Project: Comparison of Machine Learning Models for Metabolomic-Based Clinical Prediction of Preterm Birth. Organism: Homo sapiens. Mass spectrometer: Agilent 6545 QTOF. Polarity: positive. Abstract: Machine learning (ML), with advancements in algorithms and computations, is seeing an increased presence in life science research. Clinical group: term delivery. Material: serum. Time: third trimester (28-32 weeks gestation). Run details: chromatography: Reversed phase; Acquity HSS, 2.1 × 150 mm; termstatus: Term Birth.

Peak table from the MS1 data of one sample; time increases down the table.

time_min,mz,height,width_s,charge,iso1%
10.49,441.283,6.4e2,4,-,-
10.49,459.294,4.6e3,3,1,23
10.49,504.349,2.6e3,4,1,27
10.49,277.179,2.4e3,4,1,22
10.49,203.107,2.3e3,4,1,15
10.49,57.069,1.5e3,5,-,-
10.49,300.089,1.1e3,3,-,-
10.49,318.062,1.1e3,4,-,-
10.49,497.242,1.0e3,3,-,-
10.49,361.131,9.4e2,3,-,-
10.49,178.580,9.4e2,5,-,-
10.49,258.110,6.8e2,3,-,-
10.49,515.213,6.4e2,3,-,-
10.49,296.152,5.9e2,3,-,-
10.50,367.148,1.2e3,4,-,-
10.50,503.257,1.1e3,3,1,32
10.51,259.063,1.1e3,4,-,-
10.51,199.595,7.2e2,4,-,-
10.52,611.913,9.4e2,12,-,-
10.52,495.341,9.2e2,12,-,-
10.53,497.819,2.6e3,12,2,35
10.53,614.391,2.5e3,13,2,60
10.53,547.380,1.6e3,9,-,-
10.54,494.840,1.5e3,13,-,-
10.54,486.327,7.5e2,12,2,51
10.55,737.500,3.2e3,10,1,33
10.56,321.238,6.5e2,5,-,-
10.56,283.223,1.3e3,4,-,-
10.56,313.213,9.4e2,8,-,-
10.57,612.414,6.4e2,14,-,-
10.58,380.245,9.0e2,8,-,-
10.60,91.504,3.3e3,164,-,-
10.61,495.306,6.2e2,9,-,-
10.62,592.378,3.3e3,13,2,59
10.62,315.228,6.4e2,5,-,-
10.63,475.806,2.4e3,13,-,-
10.63,317.208,1.3e3,3,1,22
10.63,473.328,8.5e2,10,-,-
10.63,361.233,7.9e2,4,-,-
10.64,399.198,1.3e3,4,1,26
10.64,335.182,1.2e3,4,-,-
10.64,589.900,1.1e3,11,2,63
10.64,236.164,3.2e3,4,1,18
10.64,472.827,1.5e3,12,-,-
10.65,421.231,3.5e3,3,1,19
10.65,178.580,2.6e3,4,2,22
10.65,142.976,1.0e3,47,-,-
10.65,277.179,4.8e3,4,1,17
10.66,199.093,1.7e3,4,2,23
10.66,399.249,1.1e3,3,-,-
10.66,323.197,6.1e2,4,-,-
10.67,464.312,1.4e3,7,1,23
10.67,262.143,1.4e3,4,-,-
10.67,101.949,1.2e3,66,-,-
10.68,480.631,6.1e2,12,-,-
10.68,687.939,6.2e2,14,-,-
10.69,124.964,8.0e2,125,-,-
10.70,693.474,2.5e3,10,1,33
10.70,311.197,1.9e3,6,1,23
10.70,283.223,1.6e3,6,-,-
10.72,568.389,7.7e2,13,-,-
10.72,451.315,6.5e2,13,-,-
10.73,570.867,2.0e3,14,2,39
10.73,371.275,8.8e2,15,-,-
10.73,503.353,6.2e2,7,-,-
10.74,687.438,7.3e2,13,-,-
10.75,570.365,3.4e3,14,-,-
10.75,567.887,1.2e3,13,1,26
10.76,883.594,7.6e2,12,1,46
10.77,453.292,4.6e3,11,2,47
10.77,354.262,1.5e3,4,-,-
10.79,450.814,1.2e3,12,-,-
10.79,281.172,1.4e3,5,-,-
10.79,335.124,1.4e3,4,1,28
10.81,367.187,1.2e3,6,1,21
10.81,567.349,1.1e3,5,1,37
10.81,665.425,1.1e3,13,1,36
10.83,548.352,4.0e3,12,1,21
10.83,295.166,1.0e3,4,-,-
10.83,546.375,8.3e2,11,-,-
10.84,508.374,8.5e2,8,-,-
10.84,665.926,8.0e2,13,-,-
10.85,409.197,2.5e3,3,1,25
10.86,548.853,2.1e3,13,-,-
10.87,545.874,1.3e3,14,-,-
10.88,428.800,7.3e2,11,2,50
10.89,431.279,2.8e3,12,2,47
10.89,402.263,5.9e2,2,-,-
10.89,643.412,1.3e3,14,1,40
10.89,314.304,1.1e3,3,-,-
10.90,269.246,8.2e2,3,-,-
10.90,389.265,6.5e2,7,-,-
10.90,354.263,2.1e3,3,1,18
10.90,649.448,1.6e3,10,-,-
10.90,518.366,9.8e2,3,-,-
10.91,567.348,9.2e2,2,-,-
10.91,140.068,7.4e2,6,-,-
10.91,695.395,6.4e2,2,-,-
10.91,309.204,6.3e2,4,-,-
10.91,517.273,8.0e2,2,-,-
10.91,329.207,7.4e2,5,-,-
10.91,239.131,6.1e2,4,-,-
10.91,490.336,5.8e2,3,-,-
10.92,339.157,2.8e3,4,1,20
10.92,839.568,1.1e3,9,-,-
10.92,643.914,1.0e3,13,-,-
10.92,640.935,5.9e2,14,2,69
10.93,369.127,1.1e3,3,-,-
10.93,280.160,1.3e3,5,-,-
10.93,527.342,6.7e2,15,-,-
10.94,363.110,7.7e2,5,-,-
10.94,524.362,7.6e2,13,-,-
10.94,57.069,6.5e2,4,-,-
10.95,526.339,3.6e3,14,2,54
10.95,411.092,1.1e3,4,1,37
10.95,205.085,7.4e2,5,-,-
10.96,523.861,1.3e3,13,1,24
10.96,409.197,2.2e3,5,1,21
10.96,200.083,8.6e2,5,-,-
10.96,179.570,6.7e2,4,-,-
11.00,591.405,7.3e2,5,-,-
11.01,315.228,1.2e3,8,-,-
11.01,621.399,1.6e3,13,2,68
11.01,795.542,1.2e3,10,-,-
11.02,409.265,1.6e3,12,-,-
11.03,354.263,2.7e3,4,1,21
11.04,309.205,9.8e2,4,-,-
11.04,618.921,6.5e2,14,-,-
11.04,353.207,1.4e3,4,1,26
11.05,547.380,1.4e3,4,1,29
11.05,501.848,1.2e3,11,-,-
11.06,503.353,2.0e3,4,-,-
11.07,409.767,7.0e2,10,-,-
11.08,504.326,3.4e3,12,2,54
11.08,331.222,1.2e3,5,1,22
11.08,605.421,7.2e2,9,-,-
11.09,327.229,1.0e3,2,-,-
11.09,459.328,3.1e3,4,1,24
11.09,599.386,2.1e3,13,1,25
11.10,502.349,6.8e2,12,-,-
11.11,415.302,4.8e3,4,1,22
11.12,166.070,6.2e2,4,-,-
11.13,186.583,1.8e3,3,2,30
11.13,599.887,1.4e3,13,-,-
11.15,596.908,6.6e2,13,-,-
11.17,246.242,8.5e2,3,-,-
11.20,361.176,2.3e3,6,1,22
11.20,751.516,1.3e3,9,-,-
11.20,228.232,8.8e2,4,-,-
11.21,482.314,3.1e3,11,1,18
11.21,577.373,1.9e3,13,-,-
11.21,297.239,1.1e3,10,-,-
11.21,574.895,7.5e2,13,2,72
11.22,479.835,8.9e2,13,2,62
11.22,545.307,5.9e2,4,-,-
11.22,581.364,8.5e2,7,-,-
11.22,301.213,6.0e2,9,-,-
11.23,482.814,1.3e3,12,-,-
11.23,577.874,1.2e3,13,-,-
11.24,672.432,6.1e2,17,-,-
11.27,349.176,1.7e3,3,1,23
11.30,211.112,9.2e2,4,-,-
11.30,190.598,6.7e2,3,-,-
11.31,385.168,6.9e2,4,-,-
11.31,439.188,1.8e3,4,1,33
11.32,509.307,1.5e3,7,-,-
11.32,457.821,6.9e2,12,-,-
11.32,532.382,6.2e2,4,-,-
11.32,375.249,5.9e2,5,-,-
11.33,329.244,5.9e2,5,-,-
11.34,460.801,9.3e2,11,2,41
11.34,361.176,1.9e3,8,-,-
11.34,321.238,7.8e2,7,-,-
11.36,555.861,1.1e3,14,-,-
11.37,391.186,1.1e3,4,1,24
11.37,707.489,7.2e2,9,-,-
11.38,555.360,1.7e3,14,-,-
11.38,460.299,1.9e3,11,-,-
11.38,552.882,8.0e2,12,-,-
11.39,650.420,7.7e2,15,-,-
11.42,649.447,8.2e2,6,-,-
11.42,650.921,6.4e2,11,-,-
11.44,479.260,8.3e2,4,-,-
11.45,327.228,9.0e2,4,-,-
11.45,336.288,6.4e2,4,-,-
11.46,605.422,1.2e3,6,-,-
11.46,533.346,1.6e3,12,1,25
11.46,723.427,6.6e2,3,-,-
11.49,201.975,1.4e3,85,-,-
11.49,561.395,1.3e3,6,-,-
11.49,530.868,5.9e2,14,-,-
11.50,517.369,1.3e3,6,1,26
11.50,353.172,8.3e2,4,-,-
11.50,325.213,7.6e2,6,-,-
11.50,438.286,1.0e3,12,-,-
11.52,473.343,1.1e3,6,1,37
11.52,533.848,8.7e2,12,-,-
11.54,233.189,8.0e2,3,-,-
11.56,429.317,1.1e3,5,-,-
11.56,628.407,8.7e2,14,-,-
